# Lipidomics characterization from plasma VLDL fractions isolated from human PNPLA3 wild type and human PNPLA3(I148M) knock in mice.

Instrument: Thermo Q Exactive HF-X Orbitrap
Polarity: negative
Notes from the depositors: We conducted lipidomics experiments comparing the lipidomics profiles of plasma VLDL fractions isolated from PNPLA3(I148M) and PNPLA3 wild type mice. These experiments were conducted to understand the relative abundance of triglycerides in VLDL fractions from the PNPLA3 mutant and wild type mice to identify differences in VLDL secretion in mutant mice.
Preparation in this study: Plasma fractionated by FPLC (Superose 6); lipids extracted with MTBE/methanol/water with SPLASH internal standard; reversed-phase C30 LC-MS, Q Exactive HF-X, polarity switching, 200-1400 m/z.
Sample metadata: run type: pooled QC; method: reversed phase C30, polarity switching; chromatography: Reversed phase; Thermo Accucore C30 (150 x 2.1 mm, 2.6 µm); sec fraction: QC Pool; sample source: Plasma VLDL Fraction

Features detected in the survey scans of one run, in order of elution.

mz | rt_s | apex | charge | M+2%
288.9364 | 845 | 9.4e4 | - | -
290.1196 | 845 | 9.2e4 | - | -
357.2270 | 845 | 8.6e4 | - | -
1008.5414 | 846 | 2.1e5 | - | -
201.1500 | 846 | 1.8e5 | - | -
804.6662 | 846 | 1.7e5 | - | -
1002.5238 | 846 | 1.1e5 | - | -
808.5896 | 846 | 1.1e5 | - | -
315.0820 | 846 | 9.7e4 | - | -
313.0466 | 846 | 9.3e4 | - | -
1070.5119 | 846 | 9.3e4 | - | -
1564.1512 | 846 | 8.8e4 | 1 | -
369.1033 | 847 | 2.0e5 | - | -
794.5495 | 847 | 1.9e5 | 1 | 48
287.0697 | 847 | 1.3e5 | - | -
556.8719 | 847 | 1.2e5 | - | -
330.1120 | 848 | 2.4e5 | - | -
343.1242 | 848 | 2.3e5 | - | -
201.1442 | 848 | 2.3e5 | - | -
934.5375 | 848 | 1.7e5 | - | -
357.1528 | 848 | 1.3e5 | - | -
772.9599 | 848 | 1.1e5 | - | -
658.8205 | 848 | 1.1e5 | - | -
238.0079 | 848 | 1.1e5 | - | -
237.0757 | 848 | 8.5e4 | - | -
201.3954 | 849 | 1.1e5 | - | -
955.5761 | 849 | 1.0e5 | - | -
862.5372 | 849 | 9.6e4 | - | -
842.5935 | 849 | 8.7e4 | - | -
887.5895 | 850 | 2.1e5 | - | -
523.5105 | 850 | 1.3e5 | - | -
492.8562 | 850 | 1.2e5 | - | -
485.1622 | 850 | 9.7e4 | - | -
331.1129 | 850 | 9.6e4 | - | -
634.8815 | 850 | 9.5e4 | - | -
201.4003 | 850 | 9.0e4 | - | -
414.1250 | 850 | 1.4e5 | - | -
469.4269 | 850 | 1.3e5 | - | -
898.5811 | 852 | 1.2e5 | - | -
827.6310 | 853 | 1.3e5 | 1 | -
259.9360 | 853 | 1.2e5 | - | -
514.4555 | 853 | 9.1e4 | - | -
249.9638 | 854 | 1.9e5 | - | -
249.1179 | 854 | 1.3e5 | - | -
639.5932 | 854 | 1.0e5 | - | -
403.0935 | 856 | 9.9e4 | - | -
202.9179 | 856 | 8.6e4 | - | -
385.1347 | 857 | 8.8e4 | - | -
248.8302 | 857 | 1.4e5 | - | -
642.8077 | 857 | 1.1e5 | - | -
221.9995 | 857 | 9.5e4 | - | -
553.5031 | 858 | 8.7e4 | - | -
472.9366 | 859 | 1.4e5 | - | -
602.8542 | 859 | 1.2e5 | - | -
344.0911 | 859 | 1.0e5 | - | -
248.9365 | 860 | 1.7e5 | - | -
314.1090 | 860 | 1.0e5 | - | -
514.4549 | 860 | 1.0e5 | - | -
500.4396 | 861 | 2.5e5 | - | -
550.9457 | 861 | 1.6e5 | - | -
621.8684 | 861 | 1.1e5 | - | -
542.4866 | 861 | 9.1e4 | - | -
794.5732 | 862 | 3.6e5 | 1 | -
213.6481 | 862 | 2.4e5 | - | -
801.6144 | 862 | 1.8e5 | - | -
937.6061 | 862 | 1.7e5 | 1 | -
984.5518 | 862 | 1.4e5 | 1 | -
514.9219 | 862 | 1.3e5 | - | -
213.8994 | 862 | 1.2e5 | - | -
290.1196 | 862 | 1.1e5 | - | -
1664.1844 | 862 | 9.3e4 | 1 | -
248.5057 | 862 | 8.7e4 | - | -
887.5675 | 863 | 2.8e5 | 1 | -
844.5647 | 863 | 2.0e5 | 1 | 45
1058.5565 | 863 | 2.0e5 | 1 | -
355.0873 | 863 | 1.9e5 | - | -
1052.5385 | 863 | 1.7e5 | - | -
581.5289 | 863 | 1.7e5 | - | -
213.6545 | 863 | 1.4e5 | - | -
694.9588 | 863 | 9.7e4 | - | -
1126.5434 | 863 | 9.7e4 | - | -
239.0671 | 863 | 9.3e4 | - | -
736.5858 | 863 | 9.1e4 | - | -
737.5817 | 863 | 9.1e4 | - | -
912.5519 | 863 | 9.0e4 | - | -
301.1152 | 863 | 8.9e4 | - | -
468.9423 | 863 | 2.5e5 | - | -
793.6306 | 863 | 2.0e5 | 1 | -
716.5253 | 863 | 1.3e5 | - | -
295.0362 | 863 | 1.1e5 | - | -
213.9050 | 863 | 9.5e4 | - | -
649.5153 | 863 | 8.7e4 | - | -
317.0969 | 864 | 1.4e5 | - | -
287.0696 | 864 | 1.3e5 | - | -
230.0415 | 864 | 9.3e4 | - | -
315.0821 | 864 | 9.2e4 | - | -
411.3851 | 865 | 1.5e5 | - | -
744.9557 | 865 | 9.9e4 | - | -
794.9525 | 866 | 2.9e5 | - | -
881.6122 | 866 | 2.4e5 | - | -
844.9488 | 866 | 1.5e5 | - | -
236.1057 | 866 | 1.5e5 | - | -
588.8357 | 866 | 1.1e5 | - | -
777.6360 | 866 | 1.0e5 | - | -
656.8236 | 867 | 1.7e5 | - | -
232.9319 | 867 | 1.6e5 | - | -
242.1766 | 867 | 1.6e5 | - | -
259.9360 | 867 | 1.1e5 | - | -
227.9817 | 867 | 9.8e4 | - | -
586.8381 | 867 | 9.8e4 | - | -
1165.9887 | 867 | 9.1e4 | - | -
396.8916 | 868 | 1.9e5 | - | -
350.8678 | 868 | 1.7e5 | - | -
471.9434 | 868 | 1.3e5 | - | -
694.9582 | 868 | 1.2e5 | - | -
1044.8583 | 869 | 2.9e5 | 1 | -
853.6460 | 869 | 1.2e5 | - | -
640.6265 | 869 | 1.1e5 | - | -
616.8709 | 869 | 1.1e5 | - | -
612.5648 | 869 | 1.0e5 | - | -
398.8873 | 869 | 8.6e4 | - | -
236.9298 | 870 | 1.9e5 | - | -
250.9808 | 870 | 1.4e5 | - | -
1110.8802 | 870 | 1.4e5 | 1 | -
249.4390 | 870 | 9.7e4 | - | -
514.8945 | 870 | 9.2e4 | - | -
233.9309 | 870 | 3.3e5 | - | -
299.9193 | 870 | 2.8e5 | - | -
207.9309 | 870 | 2.0e5 | - | -
303.9141 | 870 | 1.5e5 | - | -
222.8784 | 870 | 1.3e5 | - | -
452.9236 | 870 | 1.0e5 | - | -
353.9550 | 870 | 9.1e4 | - | -
1025.8518 | 871 | 1.2e5 | 1 | -
540.9243 | 871 | 1.1e5 | - | -
458.8951 | 871 | 1.1e5 | - | -
772.9592 | 871 | 1.1e5 | - | -
1075.8868 | 872 | 2.2e5 | - | -
249.0095 | 872 | 2.0e5 | - | -
659.4673 | 872 | 1.5e5 | - | -
997.8698 | 872 | 1.2e5 | - | -
280.0899 | 872 | 9.1e4 | - | -
249.9639 | 873 | 2.2e5 | - | -
569.5150 | 873 | 1.1e5 | - | -
541.4836 | 874 | 1.7e5 | - | -
253.1449 | 874 | 1.6e5 | - | -
960.5512 | 874 | 1.5e5 | 1 | -
428.1019 | 874 | 1.2e5 | - | -
456.8983 | 874 | 1.1e5 | - | -
852.9633 | 874 | 1.1e5 | - | -
794.6332 | 874 | 1.0e5 | - | -
913.6059 | 875 | 2.1e5 | 1 | -
688.9585 | 875 | 2.0e5 | - | -
367.1352 | 875 | 2.0e5 | - | -
550.8807 | 875 | 1.9e5 | - | -
209.1543 | 875 | 1.3e5 | - | -
345.9830 | 875 | 1.2e5 | - | -
386.1301 | 875 | 1.1e5 | - | -
295.0362 | 875 | 1.1e5 | - | -
490.8594 | 875 | 9.5e4 | - | -
331.1129 | 875 | 9.4e4 | - | -
532.9319 | 875 | 9.1e4 | - | -
207.6480 | 876 | 2.9e5 | - | -
820.5648 | 876 | 2.5e5 | 1 | 37
249.2128 | 876 | 1.7e5 | - | -
457.3893 | 876 | 1.7e5 | - | -
770.9621 | 876 | 1.6e5 | - | -
207.8990 | 876 | 1.4e5 | - | -
576.8830 | 876 | 1.2e5 | - | -
981.5924 | 876 | 1.1e5 | - | -
385.1347 | 876 | 1.1e5 | - | -
207.9048 | 876 | 1.0e5 | - | -
944.5756 | 876 | 8.5e4 | - | -
694.9590 | 876 | 8.4e4 | - | -
502.9034 | 877 | 3.1e5 | - | -
485.4208 | 877 | 2.5e5 | 1 | -
513.4519 | 877 | 2.2e5 | - | -
1034.5558 | 877 | 2.0e5 | 1 | -
207.6543 | 877 | 1.8e5 | - | -
639.5929 | 877 | 1.5e5 | - | -
471.4048 | 877 | 1.5e5 | - | -
457.1673 | 877 | 1.4e5 | - | -
500.9070 | 877 | 1.2e5 | - | -
1616.1834 | 877 | 1.2e5 | 1 | -
472.9121 | 877 | 1.0e5 | - | -
1533.9568 | 877 | 9.0e4 | - | -
542.4869 | 877 | 8.8e4 | - | -
224.8796 | 877 | 2.0e5 | - | -
1028.5384 | 877 | 1.1e5 | - | -
522.9109 | 877 | 9.0e4 | - | -
1096.5254 | 877 | 8.8e4 | - | -
1049.5790 | 877 | 8.8e4 | - | -
1103.5457 | 877 | 8.4e4 | - | -
248.9447 | 878 | 3.4e5 | - | -
771.5756 | 878 | 3.0e5 | - | -
249.2193 | 878 | 1.5e5 | - | -
466.9449 | 878 | 1.3e5 | - | -
413.0908 | 878 | 1.2e5 | - | -
287.0697 | 878 | 1.1e5 | - | -
221.9995 | 878 | 9.8e4 | - | -
508.8944 | 878 | 9.3e4 | - | -
262.9898 | 878 | 9.2e4 | - | -
638.8132 | 878 | 9.2e4 | - | -
249.9638 | 879 | 1.8e5 | - | -
1102.5438 | 880 | 1.3e5 | - | -
834.5290 | 880 | 1.1e5 | - | -
282.9430 | 882 | 8.6e4 | - | -
690.9564 | 884 | 1.1e5 | - | -
249.0102 | 885 | 1.7e5 | - | -
862.5980 | 885 | 1.0e5 | - | -
313.0467 | 885 | 8.6e4 | - | -
249.9638 | 886 | 1.8e5 | - | -
304.9145 | 887 | 1.4e5 | - | -
249.2125 | 889 | 1.5e5 | - | -
249.9637 | 890 | 1.8e5 | - | -
249.2195 | 890 | 1.7e5 | - | -
777.6368 | 890 | 8.9e4 | - | -
228.9054 | 891 | 1.6e5 | - | -
743.5964 | 891 | 1.0e5 | - | -
285.9093 | 891 | 9.5e4 | - | -
525.4908 | 891 | 9.4e4 | - | -
892.6100 | 892 | 1.1e5 | - | -
920.9525 | 893 | 9.7e4 | - | -
413.0909 | 893 | 8.5e4 | - | -
750.5457 | 893 | 8.4e4 | - | -
868.6089 | 896 | 8.6e4 | - | -
249.9639 | 897 | 1.6e5 | - | -
595.5687 | 897 | 1.0e5 | - | -
840.6143 | 897 | 9.8e4 | - | -
329.1586 | 898 | 1.0e5 | - | -
1533.9557 | 898 | 9.6e4 | - | -
540.5096 | 899 | 9.8e4 | - | -
1165.9880 | 899 | 9.6e4 | - | -
880.6098 | 900 | 2.0e5 | 1 | -
818.5936 | 901 | 2.4e5 | 1 | -
924.5971 | 902 | 1.8e5 | 1 | -
243.0606 | 902 | 1.1e5 | - | -
249.2130 | 903 | 1.9e5 | - | -
224.8757 | 903 | 1.4e5 | - | -
414.1249 | 903 | 9.0e4 | - | -
864.6146 | 904 | 1.4e5 | - | -
248.8265 | 904 | 1.1e5 | - | -
353.9549 | 904 | 1.1e5 | - | -
737.5827 | 904 | 8.6e4 | - | -
208.0726 | 906 | 1.1e5 | - | -
249.9638 | 908 | 1.9e5 | - | -
280.0901 | 909 | 1.0e5 | - | -
288.9366 | 909 | 9.0e4 | - | -
1733.9451 | 910 | 1.9e5 | - | -
764.5817 | 910 | 1.3e5 | - | -
791.6016 | 911 | 1.5e5 | - | -
352.8543 | 911 | 1.3e5 | - | -
249.1172 | 911 | 1.2e5 | - | -
317.0968 | 911 | 1.0e5 | - | -
282.9429 | 911 | 9.9e4 | - | -
249.2125 | 912 | 1.7e5 | - | -
311.1693 | 912 | 1.3e5 | - | -
248.8265 | 913 | 1.3e5 | - | -
216.1178 | 914 | 9.0e4 | - | -
238.0078 | 915 | 1.2e5 | - | -
1366.9764 | 915 | 1.0e5 | - | -
868.6087 | 916 | 3.2e5 | 1 | -
790.5989 | 916 | 3.1e5 | - | -
300.0816 | 916 | 8.8e4 | - | -
553.5223 | 916 | 8.7e4 | - | -
446.9065 | 917 | 1.9e5 | - | -
756.9463 | 918 | 1.3e5 | - | -
590.8987 | 918 | 8.6e4 | - | -
768.5562 | 919 | 1.1e5 | - | -
280.0900 | 919 | 1.1e5 | - | -
248.8303 | 922 | 1.2e5 | - | -
471.9435 | 922 | 1.2e5 | - | -
228.9055 | 923 | 2.3e5 | - | -
225.8971 | 923 | 1.6e5 | - | -
250.9808 | 923 | 1.4e5 | - | -
844.5499 | 923 | 9.8e4 | - | -
235.9331 | 923 | 9.7e4 | - | -
235.9194 | 923 | 8.9e4 | - | -
294.9539 | 924 | 1.1e5 | - | -
282.9428 | 924 | 1.1e5 | - | -
371.9017 | 924 | 1.1e5 | - | -
312.9113 | 925 | 1.6e5 | - | -
1833.9326 | 925 | 1.4e5 | - | -
249.9639 | 926 | 2.0e5 | - | -
514.8941 | 926 | 1.6e5 | - | -
357.1530 | 926 | 1.2e5 | - | -
357.1154 | 926 | 1.1e5 | - | -
239.9030 | 926 | 8.7e4 | - | -
245.9891 | 927 | 1.3e5 | - | -
280.0901 | 927 | 9.4e4 | - | -
582.8825 | 928 | 9.1e4 | - | -
230.0415 | 928 | 8.7e4 | - | -
642.8074 | 928 | 8.5e4 | - | -
248.9451 | 929 | 3.7e5 | - | -
882.6241 | 929 | 1.0e5 | - | -
329.1586 | 930 | 1.0e5 | - | -
883.6273 | 931 | 1.0e5 | - | -
639.5930 | 931 | 9.4e4 | - | -
249.9639 | 933 | 2.0e5 | - | -
249.2136 | 933 | 1.9e5 | - | -
840.6137 | 933 | 1.7e5 | 1 | -
200.9191 | 934 | 1.6e5 | - | -
569.5147 | 934 | 9.9e4 | - | -
203.0600 | 935 | 1.6e5 | - | -
287.0695 | 936 | 9.0e4 | - | -
1366.9781 | 938 | 1.0e5 | - | -
616.8708 | 938 | 8.8e4 | - | -
285.9094 | 939 | 1.0e5 | - | -
1007.8988 | 939 | 8.7e4 | - | -
758.9426 | 939 | 8.6e4 | - | -
1965.9267 | 940 | 1.3e5 | - | -
249.9638 | 942 | 1.5e5 | - | -
230.0974 | 942 | 1.1e5 | - | -
239.9029 | 942 | 8.5e4 | - | -
249.1181 | 943 | 1.1e5 | - | -
472.9361 | 943 | 9.2e4 | - | -
350.8677 | 943 | 8.7e4 | - | -
352.8544 | 944 | 2.5e5 | - | -
317.9654 | 944 | 8.4e4 | - | -
726.5462 | 945 | 2.9e5 | 1 | -
807.5971 | 945 | 2.8e5 | - | -
236.1058 | 945 | 1.0e5 | - | -
658.8207 | 945 | 9.8e4 | - | -
243.0606 | 945 | 9.7e4 | - | -
482.4665 | 947 | 9.8e4 | - | -
602.8543 | 947 | 9.1e4 | - | -
685.5904 | 948 | 2.4e5 | 1 | -
1833.9357 | 948 | 1.3e5 | - | -
249.1747 | 948 | 1.0e5 | - | -
248.7754 | 949 | 1.6e5 | - | -
690.9558 | 949 | 1.1e5 | - | -
248.9495 | 950 | 2.9e5 | - | -
296.9821 | 950 | 2.4e5 | - | -
900.5969 | 950 | 2.3e5 | 1 | -
816.6141 | 950 | 1.3e5 | - | -
778.5771 | 950 | 1.3e5 | - | -
968.5833 | 950 | 9.4e4 | - | -
534.9319 | 950 | 8.5e4 | - | -
248.8305 | 951 | 1.4e5 | - | -
498.4623 | 951 | 1.1e5 | - | -
317.0968 | 951 | 1.1e5 | - | -
440.4197 | 951 | 1.0e5 | - | -
795.6387 | 951 | 8.7e4 | - | -
772.9588 | 952 | 1.1e5 | - | -
500.9070 | 952 | 1.0e5 | - | -
329.1588 | 953 | 1.1e5 | - | -
923.6502 | 954 | 1.7e5 | - | -
342.0535 | 954 | 1.1e5 | - | -
667.6244 | 954 | 1.0e5 | - | -
218.0781 | 954 | 8.8e4 | - | -
414.1249 | 954 | 8.8e4 | - | -
237.0756 | 955 | 1.0e5 | - | -
386.1301 | 955 | 9.8e4 | - | -
710.6514 | 955 | 8.7e4 | - | -
300.0818 | 955 | 1.3e5 | - | -
597.5459 | 955 | 1.1e5 | - | -
248.7308 | 956 | 3.0e5 | - | -
249.9639 | 956 | 3.0e5 | - | -
542.4870 | 956 | 9.0e4 | - | -
249.2195 | 957 | 1.7e5 | - | -
369.1033 | 957 | 1.1e5 | - | -
262.9897 | 957 | 1.0e5 | - | -
642.8077 | 957 | 1.0e5 | - | -
209.9263 | 957 | 9.0e4 | - | -
427.1567 | 957 | 8.6e4 | - | -
466.9452 | 957 | 8.6e4 | - | -
514.9219 | 957 | 8.5e4 | - | -
224.8795 | 958 | 1.5e5 | - | -
702.5880 | 958 | 1.0e5 | - | -
1933.9338 | 958 | 9.3e4 | - | -
590.8978 | 958 | 8.5e4 | - | -
355.0872 | 959 | 1.3e5 | - | -
458.8948 | 959 | 9.3e4 | - | -
329.1585 | 960 | 1.0e5 | - | -
282.9429 | 961 | 8.4e4 | - | -
1165.9886 | 962 | 9.7e4 | - | -
744.5561 | 962 | 8.6e4 | - | -
248.9494 | 963 | 3.1e5 | - | -
552.9426 | 963 | 9.9e4 | - | -
413.0908 | 964 | 1.1e5 | - | -
882.6239 | 966 | 1.5e5 | 1 | -
285.9094 | 966 | 1.2e5 | - | -
280.0900 | 966 | 1.1e5 | - | -
415.9252 | 966 | 1.1e5 | - | -
526.4744 | 966 | 9.5e4 | - | -
602.8540 | 966 | 8.7e4 | - | -
920.9523 | 967 | 1.0e5 | - | -
249.0033 | 968 | 3.7e5 | - | -
224.8752 | 968 | 1.5e5 | - | -
349.8753 | 968 | 1.3e5 | - | -
248.8271 | 968 | 1.2e5 | - | -
362.8762 | 969 | 1.7e5 | - | -
232.9321 | 969 | 1.7e5 | - | -
249.2178 | 969 | 1.1e5 | - | -
411.3851 | 969 | 9.0e4 | - | -
317.9656 | 969 | 8.8e4 | - | -
534.9319 | 969 | 8.7e4 | - | -
830.6497 | 969 | 3.1e5 | 1 | -
609.5598 | 971 | 2.2e5 | 1 | -
677.5466 | 973 | 1.6e5 | 1 | -
